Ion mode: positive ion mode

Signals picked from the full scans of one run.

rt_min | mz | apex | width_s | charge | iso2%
15.91 | 564.553 | 7.1e1 | 21 | - | -
15.91 | 604.586 | 6.0e1 | 35 | - | -
15.92 | 184.990 | 6.1e1 | 7 | - | -
15.92 | 576.555 | 5.8e1 | 37 | - | -
15.93 | 596.612 | 5.6e1 | 17 | - | -
15.94 | 524.524 | 5.5e1 | 28 | - | -
15.96 | 580.585 | 6.5e1 | 29 | 1 | -
15.96 | 550.540 | 5.8e1 | 31 | - | -
15.97 | 284.299 | 1.7e2 | 5 | - | -
15.97 | 594.601 | 7.4e1 | 47 | - | -
15.97 | 141.964 | 5.4e1 | 23 | - | -
15.97 | 568.592 | 5.3e1 | 6 | - | -
15.98 | 566.570 | 6.6e1 | 14 | - | -
15.99 | 284.302 | 1.2e2 | 4 | - | -
15.99 | 184.992 | 5.4e1 | 8 | - | -
15.99 | 550.549 | 5.4e1 | 5 | - | -
16.00 | 592.583 | 7.1e1 | 8 | - | -
16.00 | 590.570 | 6.2e1 | 23 | - | -
16.02 | 580.591 | 6.9e1 | 5 | - | -
16.02 | 582.601 | 5.6e1 | 7 | - | -
16.02 | 554.567 | 5.5e1 | 6 | - | -
16.02 | 367.288 | 9.6e1 | 4 | - | -
16.02 | 552.558 | 6.6e1 | 6 | - | -
16.02 | 590.575 | 6.6e1 | 7 | - | -
16.03 | 367.295 | 9.6e1 | 6 | - | -
16.04 | 310.314 | 5.7e2 | 5 | 1 | -
16.05 | 568.585 | 6.1e1 | 24 | - | -
16.05 | 622.635 | 5.6e1 | 3 | - | -
16.07 | 406.338 | 5.6e1 | 18 | - | -
16.08 | 566.567 | 6.9e1 | 4 | - | -
16.08 | 578.571 | 6.8e1 | 64 | - | -
16.09 | 564.554 | 6.9e1 | 21 | - | -
16.11 | 538.540 | 5.9e1 | 24 | - | -
16.12 | 620.612 | 5.6e1 | 7 | - | -
16.13 | 552.555 | 5.8e1 | 7 | - | -
16.14 | 618.602 | 6.2e1 | 30 | - | -
16.14 | 554.564 | 5.4e1 | 4 | - | -
16.17 | 606.602 | 6.4e1 | 28 | 1 | -
16.18 | 582.604 | 5.5e1 | 7 | - | -
16.19 | 336.332 | 1.9e2 | 4 | - | -
16.19 | 338.347 | 6.9e1 | 11 | - | -
16.19 | 580.588 | 6.7e1 | 29 | - | -
16.21 | 592.585 | 7.3e1 | 50 | - | -
16.21 | 594.607 | 5.7e1 | 6 | - | -
16.21 | 608.615 | 5.6e1 | 12 | - | -
16.21 | 590.576 | 5.3e1 | 5 | - | -
16.22 | 636.646 | 5.5e1 | 22 | 1 | -
16.26 | 590.568 | 5.8e1 | 18 | - | -
16.27 | 338.349 | 7.1e1 | 7 | - | -
16.28 | 620.621 | 5.9e1 | 30 | - | -
16.29 | 622.630 | 5.4e1 | 15 | - | -
16.32 | 552.555 | 5.8e1 | 11 | - | -
16.33 | 582.599 | 5.2e1 | 13 | - | -
16.34 | 606.602 | 6.3e1 | 15 | - | -
16.34 | 624.649 | 5.2e1 | 17 | - | -
16.38 | 634.633 | 5.5e1 | 14 | - | -
16.39 | 580.583 | 6.9e1 | 11 | 1 | -
16.42 | 101.073 | 1.5e2 | 82 | - | -
16.43 | 338.347 | 5.6e1 | 10 | - | -
16.43 | 538.539 | 5.4e1 | 18 | - | -
16.50 | 610.193 | 1.5e2 | 10 | 1 | 41
16.53 | 594.594 | 5.7e1 | 6 | - | -
16.54 | 578.576 | 6.1e1 | 3 | - | -
16.55 | 612.195 | 6.1e1 | 4 | 1 | -
16.56 | 618.594 | 5.4e1 | 5 | - | -
16.61 | 552.557 | 5.3e1 | 10 | - | -
16.66 | 414.279 | 2.5e2 | 5 | 1 | -
16.66 | 429.252 | 7.0e1 | 4 | - | -
16.67 | 413.269 | 9.6e2 | 4 | - | -
16.67 | 391.288 | 5.8e2 | 3 | 1 | -
16.67 | 803.553 | 2.2e2 | 3 | 1 | -
16.67 | 149.027 | 1.7e2 | 4 | 1 | -
16.67 | 279.168 | 9.0e1 | 4 | - | -
16.68 | 620.611 | 5.4e1 | 6 | - | -
16.69 | 393.303 | 2.9e2 | 4 | 1 | -
16.73 | 634.641 | 5.2e1 | 6 | - | -
16.78 | 393.302 | 6.8e1 | 8 | - | -
16.82 | 650.660 | 5.6e1 | 6 | - | -
16.83 | 551.186 | 5.9e1 | 6 | - | -
16.84 | 536.171 | 7.1e2 | 5 | 1 | 40
16.84 | 541.131 | 1.6e2 | 5 | - | -
16.84 | 542.127 | 7.9e1 | 6 | - | -
16.84 | 557.097 | 6.9e1 | 5 | 1 | 38
16.84 | 550.190 | 1.2e2 | 5 | - | -
16.85 | 557.110 | 5.6e1 | 6 | - | -
16.88 | 576.543 | 5.3e1 | 4 | - | -
16.90 | 606.601 | 6.8e1 | 23 | - | -
16.92 | 594.598 | 6.0e1 | 21 | - | -
16.93 | 608.617 | 6.6e1 | 44 | - | -
16.95 | 580.585 | 6.2e1 | 20 | - | -
16.95 | 622.636 | 6.0e1 | 6 | - | -
16.98 | 957.568 | 5.3e1 | 3 | - | -
17.00 | 266.179 | 1.1e2 | 4 | - | -
17.01 | 338.318 | 2.5e3 | 2 | - | -
17.01 | 339.342 | 1.6e3 | 4 | - | -
17.01 | 675.684 | 6.4e2 | 4 | 1 | -
17.01 | 338.786 | 4.3e2 | 3 | - | -
17.01 | 338.870 | 3.0e2 | 3 | - | -
17.01 | 321.321 | 2.5e2 | 5 | 1 | -
17.01 | 250.183 | 2.4e2 | 4 | - | -
17.01 | 340.361 | 2.4e2 | 5 | - | -
17.01 | 228.200 | 1.8e2 | 4 | - | -
17.01 | 406.333 | 1.2e2 | 6 | - | -
17.01 | 407.336 | 5.7e1 | 4 | - | -
17.02 | 959.579 | 3.1e2 | 8 | 1 | -
17.02 | 954.622 | 9.6e1 | 8 | 1 | 27
17.03 | 312.334 | 1.3e2 | 5 | 1 | -
17.04 | 413.276 | 7.6e1 | 12 | - | -
17.04 | 578.572 | 6.1e1 | 4 | - | -
17.05 | 933.526 | 5.9e1 | 9 | 1 | -
17.06 | 660.643 | 5.7e1 | 10 | - | -
17.06 | 622.633 | 6.8e1 | 7 | - | -
17.07 | 610.629 | 6.7e1 | 7 | - | -
17.07 | 607.603 | 5.9e1 | 15 | - | -
17.08 | 594.605 | 8.1e1 | 9 | 1 | -
17.08 | 604.578 | 6.7e1 | 6 | - | -
17.09 | 568.585 | 6.2e1 | 8 | 1 | -
17.10 | 580.582 | 7.9e1 | 8 | - | -
17.10 | 592.581 | 7.4e1 | 15 | - | -
17.10 | 550.539 | 6.1e1 | 24 | - | -
17.10 | 554.572 | 5.4e1 | 11 | - | -
17.11 | 650.657 | 6.8e1 | 11 | - | -
17.11 | 548.518 | 5.3e1 | 19 | - | -
17.12 | 578.570 | 7.9e1 | 35 | - | -
17.12 | 622.627 | 7.4e1 | 6 | - | -
17.12 | 576.551 | 6.6e1 | 17 | - | -
17.12 | 566.563 | 5.9e1 | 6 | - | -
17.13 | 552.558 | 5.8e1 | 6 | - | -
17.14 | 608.615 | 8.6e1 | 16 | - | -
17.15 | 638.662 | 5.3e1 | 4 | - | -
17.17 | 685.444 | 5.3e2 | 6 | 1 | 13
17.17 | 763.526 | 4.4e2 | 7 | - | -
17.17 | 663.462 | 3.4e2 | 6 | 1 | 14
17.17 | 742.509 | 8.5e1 | 7 | - | -
17.17 | 750.530 | 7.4e2 | 6 | 1 | 16
17.17 | 764.543 | 5.9e2 | 6 | 1 | -
17.17 | 708.520 | 4.3e2 | 7 | 1 | 15
17.17 | 694.504 | 4.0e2 | 6 | 1 | -
17.17 | 747.537 | 1.1e2 | 7 | 1 | -
17.17 | 680.490 | 9.2e1 | 6 | - | -
17.17 | 701.417 | 7.0e1 | 6 | - | -
17.19 | 566.571 | 7.7e1 | 70 | - | -
17.19 | 552.547 | 6.3e1 | 7 | - | -
17.19 | 743.514 | 5.4e1 | 6 | - | -
17.20 | 582.595 | 6.8e1 | 6 | - | -
17.20 | 564.555 | 6.6e1 | 18 | - | -
17.20 | 538.536 | 5.5e1 | 7 | - | -
17.21 | 604.587 | 7.2e1 | 14 | - | -
17.22 | 568.585 | 5.9e1 | 13 | - | -
17.23 | 622.633 | 7.9e1 | 14 | - | -
17.23 | 592.586 | 7.8e1 | 29 | - | -
17.23 | 632.617 | 6.7e1 | 16 | - | -
17.25 | 646.632 | 5.9e1 | 23 | - | -
17.25 | 565.550 | 5.6e1 | 13 | - | -
17.25 | 688.669 | 5.4e1 | 9 | - | -
17.26 | 664.671 | 5.6e1 | 7 | - | -
17.26 | 536.518 | 5.3e1 | 20 | - | -
17.27 | 648.644 | 7.2e1 | 35 | - | -
17.27 | 564.549 | 6.0e1 | 14 | - | -
17.28 | 634.632 | 8.1e1 | 17 | - | -
17.28 | 650.662 | 6.0e1 | 11 | 1 | -
17.30 | 580.586 | 8.1e1 | 17 | - | -
17.30 | 596.611 | 7.1e1 | 18 | - | -
17.30 | 566.566 | 7.0e1 | 25 | - | -
17.31 | 660.638 | 5.5e1 | 11 | - | -
17.33 | 775.548 | 7.7e1 | 5 | 1 | -
17.33 | 638.654 | 5.4e1 | 10 | - | -
17.34 | 552.552 | 7.1e1 | 30 | - | -
17.34 | 594.598 | 9.3e1 | 45 | - | -
17.34 | 554.574 | 5.2e1 | 8 | - | -
17.35 | 593.581 | 5.8e1 | 23 | - | -
17.35 | 538.538 | 5.5e1 | 12 | - | -
17.36 | 562.537 | 5.3e1 | 35 | - | -
17.38 | 576.552 | 5.7e1 | 28 | - | -
17.38 | 660.648 | 5.4e1 | 5 | - | -
17.40 | 564.558 | 7.0e1 | 6 | - | -
17.40 | 646.631 | 6.0e1 | 10 | - | -
17.43 | 604.586 | 7.6e1 | 7 | - | -
17.43 | 550.540 | 5.2e1 | 4 | - | -
17.43 | 536.523 | 5.2e1 | 23 | - | -
17.44 | 596.619 | 7.2e1 | 3 | 1 | -
17.44 | 650.663 | 6.2e1 | 4 | - | -
17.45 | 580.581 | 7.5e1 | 2 | - | -
17.45 | 797.525 | 2.3e3 | 3 | 1 | 13
17.45 | 792.571 | 6.4e2 | 4 | 1 | 15
17.45 | 771.479 | 2.9e2 | 4 | 1 | 15
17.45 | 813.502 | 2.1e2 | 3 | 1 | 24
17.45 | 731.445 | 2.0e2 | 3 | 1 | -
17.45 | 806.586 | 1.5e2 | 4 | 1 | -
17.45 | 753.413 | 1.0e2 | 3 | 1 | -
17.45 | 614.513 | 1.0e2 | 4 | - | -
17.45 | 865.517 | 9.1e1 | 3 | 1 | -
17.45 | 766.510 | 6.9e1 | 3 | 1 | -
17.45 | 338.347 | 6.9e1 | 9 | - | -
17.45 | 662.660 | 6.4e1 | 18 | - | -
17.46 | 664.672 | 7.0e1 | 10 | - | -
17.46 | 624.641 | 6.1e1 | 12 | - | -
17.46 | 554.574 | 5.5e1 | 16 | - | -
17.47 | 620.610 | 7.1e1 | 3 | - | -
17.48 | 606.600 | 9.1e1 | 48 | - | -
17.48 | 674.660 | 5.6e1 | 3 | - | -
17.49 | 650.667 | 6.9e1 | 6 | - | -
17.49 | 564.550 | 6.8e1 | 11 | - | -
17.50 | 636.644 | 7.4e1 | 37 | - | -
17.50 | 646.627 | 5.8e1 | 7 | - | -
17.50 | 568.577 | 5.3e1 | 15 | - | -
17.51 | 634.637 | 6.4e1 | 6 | - | -
17.51 | 638.643 | 5.7e1 | 6 | - | -
17.51 | 579.560 | 5.5e1 | 7 | - | -
17.52 | 580.589 | 7.3e1 | 13 | - | -
17.52 | 338.350 | 7.0e1 | 20 | - | -
17.52 | 550.535 | 5.6e1 | 10 | - | -
17.53 | 608.616 | 8.2e1 | 14 | - | -
17.54 | 620.618 | 7.6e1 | 18 | - | -
17.55 | 632.613 | 7.2e1 | 27 | 1 | -
17.55 | 540.556 | 6.1e1 | 4 | - | -
17.56 | 678.691 | 5.8e1 | 6 | - | -
17.56 | 624.651 | 5.4e1 | 7 | - | -
17.56 | 605.579 | 5.3e1 | 26 | - | -
17.58 | 662.648 | 6.4e1 | 3 | - | -
17.60 | 105.957 | 6.3e1 | 7 | - | -
17.62 | 467.110 | 8.8e1 | 3 | - | -
17.62 | 226.959 | 7.1e1 | 12 | - | -
17.62 | 158.971 | 5.8e1 | 10 | - | -
17.63 | 265.971 | 6.1e1 | 9 | - | -
17.63 | 646.635 | 5.4e1 | 4 | - | -
17.64 | 650.653 | 6.0e1 | 5 | - | -
17.66 | 622.629 | 7.6e1 | 20 | - | -
17.67 | 664.673 | 7.0e1 | 4 | - | -
17.67 | 610.630 | 6.9e1 | 8 | - | -
17.67 | 581.578 | 5.4e1 | 6 | - | -
17.68 | 610.624 | 6.9e1 | 31 | - | -
17.69 | 582.599 | 6.6e1 | 26 | - | -
17.69 | 602.567 | 5.5e1 | 21 | - | -
17.70 | 676.679 | 5.4e1 | 8 | - | -
17.71 | 580.581 | 8.1e1 | 12 | - | -
17.71 | 596.611 | 7.3e1 | 11 | - | -
17.72 | 648.651 | 7.2e1 | 7 | - | -
17.72 | 634.630 | 7.9e1 | 14 | - | -
17.72 | 592.583 | 7.6e1 | 10 | - | -
17.72 | 590.567 | 6.8e1 | 56 | - | -
17.72 | 564.554 | 6.7e1 | 9 | - | -
17.72 | 591.564 | 5.4e1 | 7 | - | -
17.73 | 605.583 | 6.1e1 | 13 | - | -
17.73 | 550.539 | 5.5e1 | 6 | - | -
17.75 | 636.648 | 8.8e1 | 9 | - | -
17.75 | 662.664 | 6.3e1 | 3 | - | -
17.75 | 576.543 | 6.0e1 | 4 | - | -
17.75 | 568.582 | 5.9e1 | 17 | - | -
17.76 | 646.627 | 6.3e1 | 9 | 1 | -
17.76 | 616.588 | 6.0e1 | 6 | - | -
17.76 | 630.600 | 5.7e1 | 4 | - | -
17.76 | 562.534 | 5.5e1 | 4 | - | -
17.77 | 578.565 | 7.2e1 | 8 | - | -
17.77 | 579.563 | 5.8e1 | 4 | - | -
17.77 | 624.645 | 5.3e1 | 11 | - | -
17.79 | 144.984 | 4.3e2 | 15 | - | -
17.79 | 146.985 | 2.7e2 | 14 | - | -
17.79 | 871.583 | 1.8e2 | 4 | 1 | -
17.80 | 527.858 | 1.4e2 | 3 | - | -
17.81 | 490.822 | 7.4e2 | 2 | - | -
17.81 | 449.798 | 4.7e2 | 2 | - | -
17.81 | 486.829 | 3.2e2 | 3 | 1 | 24
17.81 | 494.818 | 3.2e2 | 2 | - | -
17.81 | 467.810 | 1.8e2 | 2 | - | -
17.81 | 445.806 | 1.6e2 | 2 | - | -
17.81 | 458.832 | 1.4e2 | 2 | - | -
17.81 | 492.824 | 1.3e2 | 2 | - | -
17.82 | 184.989 | 4.3e2 | 3 | - | -
17.82 | 149.958 | 3.8e2 | 2 | - | -
17.82 | 143.966 | 3.2e2 | 2 | - | -
17.82 | 151.956 | 2.4e2 | 2 | - | -
17.82 | 453.796 | 1.6e2 | 3 | - | -
17.82 | 102.509 | 1.1e2 | 2 | - | -
17.82 | 190.985 | 9.5e1 | 2 | - | -
17.82 | 121.963 | 6.9e1 | 2 | - | -
17.83 | 182.972 | 2.6e2 | 5 | - | -
17.83 | 270.894 | 9.5e1 | 4 | - | -
17.83 | 421.809 | 9.4e1 | 4 | - | -
17.83 | 183.971 | 5.4e1 | 4 | - | -
17.83 | 111.019 | 6.7e2 | 4 | - | -
17.83 | 243.890 | 1.2e2 | 4 | - | -
17.83 | 165.990 | 6.1e1 | 6 | - | -
17.84 | 158.964 | 4.2e2 | 4 | - | -
17.84 | 282.918 | 1.1e2 | 6 | - | -
17.86 | 274.866 | 6.6e1 | 3 | - | -
17.87 | 241.888 | 4.3e2 | 6 | 1 | -
17.88 | 213.897 | 7.5e1 | 6 | - | -
17.88 | 341.817 | 5.9e1 | 5 | - | -
17.88 | 172.963 | 1.2e2 | 3 | - | -
17.89 | 131.935 | 9.1e1 | 4 | - | -
17.91 | 111.985 | 8.4e1 | 6 | - | -
17.93 | 158.964 | 4.7e2 | 14 | - | -
17.94 | 182.988 | 2.0e2 | 14 | - | -
17.94 | 303.893 | 7.3e1 | 10 | - | -
17.94 | 171.998 | 6.2e1 | 10 | - | -
17.94 | 169.983 | 6.1e1 | 11 | - | -
17.95 | 111.980 | 1.2e2 | 9 | - | -
17.95 | 453.789 | 5.5e1 | 3 | - | -
17.96 | 110.020 | 2.2e2 | 17 | - | -
17.96 | 128.955 | 1.8e2 | 19 | - | -
17.96 | 275.893 | 6.0e1 | 14 | - | -
17.96 | 112.964 | 5.3e1 | 6 | - | -
17.97 | 147.972 | 6.7e1 | 13 | - | -
17.97 | 139.970 | 5.9e1 | 3 | - | -
17.98 | 130.970 | 2.6e2 | 20 | 1 | -
17.99 | 154.994 | 1.7e2 | 14 | - | -
18.02 | 159.973 | 7.7e1 | 19 | - | -
18.05 | 408.794 | 8.0e1 | 14 | - | -
18.06 | 113.964 | 6.1e2 | 28 | - | -
18.06 | 114.971 | 6.6e1 | 22 | - | -
18.08 | 258.892 | 1.7e2 | 24 | - | -
18.10 | 363.797 | 7.3e1 | 17 | - | -
18.12 | 111.975 | 8.3e1 | 13 | - | -
18.14 | 142.967 | 7.0e1 | 31 | - | -
18.16 | 141.959 | 6.0e2 | 48 | - | -
18.18 | 246.868 | 1.7e2 | 21 | - | -
18.20 | 139.966 | 7.3e1 | 6 | - | -
18.25 | 139.971 | 5.5e1 | 6 | - | -
18.32 | 130.971 | 8.4e1 | 22 | - | -
